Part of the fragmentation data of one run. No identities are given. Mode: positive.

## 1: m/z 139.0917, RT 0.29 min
Mass,intensity
86.061,22
100.076,100
101.079,5
103.063,35

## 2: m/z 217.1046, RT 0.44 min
Mass,intensity
100.076,100
101.080,10
103.062,4
112.076,13
113.083,6
114.092,20
126.057,5
217.105,71

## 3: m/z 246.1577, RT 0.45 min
Mass,intensity
100.076,100
101.079,6
114.092,8
140.070,6
142.086,12
148.096,24

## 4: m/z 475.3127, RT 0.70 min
Mass,intensity
100.077,63
215.139,6
217.099,7
267.179,6
285.178,32
370.236,7
372.248,100
373.254,23
374.257,7
475.312,26

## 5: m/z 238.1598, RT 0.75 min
Mass,intensity
100.076,100
101.081,6
130.086,5
142.085,16
148.095,25
152.069,9
215.141,4

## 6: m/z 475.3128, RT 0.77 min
Mass,intensity
100.076,46
215.139,6
285.179,38
286.181,9
302.208,5
370.232,8
372.249,100
373.250,21
388.245,8
475.309,29

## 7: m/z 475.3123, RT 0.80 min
Mass,intensity
100.077,61
215.137,7
285.181,34
286.183,9
370.233,6
372.205,5
372.250,100
373.253,26
388.245,8
475.313,29

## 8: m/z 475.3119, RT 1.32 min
Mass,intensity
100.076,44
269.187,5
285.182,24
302.213,9
372.250,100
373.252,23
374.251,8
475.307,19

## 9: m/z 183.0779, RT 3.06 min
Mass,intensity
100.991,48
113.036,28
119.003,53
126.045,39
137.012,47
139.053,63
145.018,57
161.066,37
163.028,100
181.039,65

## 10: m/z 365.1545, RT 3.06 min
Mass,intensity
181.037,10
193.068,13
207.054,27
233.069,23
251.079,38
277.097,34
305.160,9
321.122,21
363.163,34
365.157,100

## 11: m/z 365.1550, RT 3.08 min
Mass,intensity
193.066,10
207.054,12
251.081,18
277.097,9
289.096,10
305.156,39
321.122,11
333.121,11
363.162,100
365.158,60

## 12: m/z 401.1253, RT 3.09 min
Mass,intensity
163.029,13
181.040,10
189.042,16
207.054,51
233.069,29
251.081,52
277.096,53
321.122,42
365.149,100
366.155,18

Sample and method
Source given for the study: food metagenome
Acquired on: maXis
This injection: extract: ethanol-water; method: C18 reverse phase, positive ESI, maXis Impact HD
Dataset: GFOP - Food - Plate1-26;28
Keywords: Food, Global FoodOmics, GFOP, Beverage
Accession: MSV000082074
